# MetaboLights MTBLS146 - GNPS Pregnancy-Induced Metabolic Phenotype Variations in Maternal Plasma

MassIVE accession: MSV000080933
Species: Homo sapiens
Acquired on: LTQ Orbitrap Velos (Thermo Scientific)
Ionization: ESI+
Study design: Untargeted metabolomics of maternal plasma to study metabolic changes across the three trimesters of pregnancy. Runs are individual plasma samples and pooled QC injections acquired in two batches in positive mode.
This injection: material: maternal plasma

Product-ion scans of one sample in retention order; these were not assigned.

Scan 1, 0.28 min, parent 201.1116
dominant (>50%): 183.114 / 129.089
intermediate (15-50%): 111.099 / 169.025
minor (<15%): 147.100 / 173.037 / 101.126

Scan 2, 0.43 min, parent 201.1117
dominant (>50%): 129.101 / 183.125
intermediate (15-50%): 111.080 / 169.033
minor (<15%): 147.108 / 173.035

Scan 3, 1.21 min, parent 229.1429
dominant (>50%): 211.131
intermediate (15-50%): 147.065 / 129.103
minor (<15%): 193.132 / 111.097 / 83.097 / 141.083

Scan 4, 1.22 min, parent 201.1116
dominant (>50%): 183.117 / 129.102
intermediate (15-50%): 111.101 / 169.000
minor (<15%): 147.107

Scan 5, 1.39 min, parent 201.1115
dominant (>50%): 129.065 / 183.109
intermediate (15-50%): 111.117 / 169.019
minor (<15%): 147.095 / 101.124

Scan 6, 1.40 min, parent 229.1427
dominant (>50%): 211.159
intermediate (15-50%): 147.110 / 129.104
minor (<15%): 193.150 / 111.104 / 183.102 / 141.122

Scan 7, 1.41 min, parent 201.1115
dominant (>50%): 183.098 / 129.074
intermediate (15-50%): 111.059 / 168.963
minor (<15%): 147.037 / 154.978 / 101.055

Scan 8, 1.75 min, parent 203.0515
dominant (>50%): 143.001
intermediate (15-50%): 83.007 / 81.018
minor (<15%): 185.052 / 113.126 / 159.118

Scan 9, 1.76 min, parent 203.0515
dominant (>50%): 143.043
intermediate (15-50%): 83.072 / 185.112
minor (<15%): 80.999 / 157.123

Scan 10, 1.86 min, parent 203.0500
dominant (>50%): 143.080
intermediate (15-50%): 185.101 / 113.130 / 83.109 / 175.191
minor (<15%): 167.123 / 81.016

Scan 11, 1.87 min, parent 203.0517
dominant (>50%): 143.055
intermediate (15-50%): 185.057 / 83.061
minor (<15%): 167.048

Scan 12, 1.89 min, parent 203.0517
dominant (>50%): 158.204 / 143.132 / 116.148
intermediate (15-50%): 88.100 / 172.206 / 185.076
minor (<15%): 115.136 / 113.023 / 186.102 / 159.084

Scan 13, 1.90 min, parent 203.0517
dominant (>50%): 172.079
intermediate (15-50%): 116.098 / 133.144 / 115.101
minor (<15%): 185.072 / 143.047

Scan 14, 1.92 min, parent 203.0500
dominant (>50%): 172.139 / 158.154
intermediate (15-50%): 116.108 / 115.139
minor (<15%): 143.067 / 185.144 / 70.067

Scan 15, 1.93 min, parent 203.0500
dominant (>50%): 172.157 / 158.190
intermediate (15-50%): 116.100 / 133.117 / 185.078
minor (<15%): 126.064 / 143.106 / 125.165 / 186.186 / 144.023

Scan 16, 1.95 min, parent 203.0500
dominant (>50%): 172.098
intermediate (15-50%): 158.125 / 185.134 / 143.048 / 115.108
minor (<15%): 125.134 / 186.238 / 159.197

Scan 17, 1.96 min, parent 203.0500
dominant (>50%): 172.141 / 185.097
intermediate (15-50%): 143.111 / 158.163 / 116.148 / 133.116 / 126.137
minor (<15%): 114.130 / 186.131 / 141.087 / 167.219 / 173.147

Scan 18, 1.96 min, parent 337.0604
dominant (>50%): 203.103 / 247.146 / 204.038 / 217.099 / 279.159
intermediate (15-50%): 175.080 / 233.138 / 291.086
minor (<15%): 221.136 / 293.160 / 132.075 / 138.115 / 275.175 / 146.087 / 178.099 / 248.129

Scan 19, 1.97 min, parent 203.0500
dominant (>50%): 172.191 / 143.106
intermediate (15-50%): 158.111 / 133.137 / 116.157 / 185.090 / 100.095
minor (<15%): 113.025 / 186.049 / 130.092 / 175.051

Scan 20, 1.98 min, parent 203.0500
dominant (>50%): 143.141 / 185.104 / 158.178 / 172.144
minor (<15%): 171.215 / 83.079 / 126.169 / 130.165 / 134.153 / 113.088 / 173.027 / 188.168 / 119.152

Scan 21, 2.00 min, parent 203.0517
dominant (>50%): 172.108 / 142.989 / 158.166
intermediate (15-50%): 185.089 / 88.080 / 115.135
minor (<15%): 160.114

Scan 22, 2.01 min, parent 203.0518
dominant (>50%): 172.182 / 116.106 / 143.073 / 158.202
intermediate (15-50%): 133.162 / 185.054 / 186.083 / 115.154
minor (<15%): 130.075 / 83.067 / 187.193 / 113.099

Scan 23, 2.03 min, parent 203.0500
dominant (>50%): 143.168 / 172.207 / 185.038
intermediate (15-50%): 158.201 / 116.061 / 133.093 / 100.118 / 175.070
minor (<15%): 115.143 / 125.153 / 153.199 / 173.088 / 83.117 / 141.150

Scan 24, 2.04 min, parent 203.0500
dominant (>50%): 143.143 / 172.210 / 185.120
intermediate (15-50%): 133.064
minor (<15%): 82.993 / 186.093 / 126.165 / 188.116 / 171.206 / 113.100 / 118.998 / 145.939

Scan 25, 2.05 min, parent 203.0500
dominant (>50%): 172.136 / 143.079 / 116.137 / 185.154 / 158.150
intermediate (15-50%): 133.125
minor (<15%): 126.121 / 175.159 / 83.076 / 150.096 / 159.130 / 188.114 / 113.105 / 171.102

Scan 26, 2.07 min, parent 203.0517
dominant (>50%): 172.136 / 185.081 / 142.978
intermediate (15-50%): 133.146 / 115.102 / 158.198 / 116.044
minor (<15%): 83.104 / 159.015 / 130.107 / 171.206

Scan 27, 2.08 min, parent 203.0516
dominant (>50%): 172.116 / 143.012 / 115.119 / 185.133 / 158.147 / 116.105
intermediate (15-50%): 175.142
minor (<15%): 84.108

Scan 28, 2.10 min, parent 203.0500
dominant (>50%): 143.107 / 172.152 / 158.169 / 116.139
intermediate (15-50%): 185.080 / 115.076
minor (<15%): 175.193 / 70.066 / 186.196 / 113.022 / 83.090 / 146.135 / 158.905

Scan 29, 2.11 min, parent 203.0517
dominant (>50%): 143.113 / 172.052 / 185.138 / 158.092
intermediate (15-50%): 100.132 / 88.119 / 175.147 / 116.131 / 83.089
minor (<15%): 170.947 / 188.177 / 85.101

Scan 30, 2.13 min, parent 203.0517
dominant (>50%): 143.111 / 172.120
intermediate (15-50%): 185.211 / 116.067 / 133.100 / 158.175
minor (<15%): 159.142 / 186.130 / 124.967 / 113.155 / 141.086
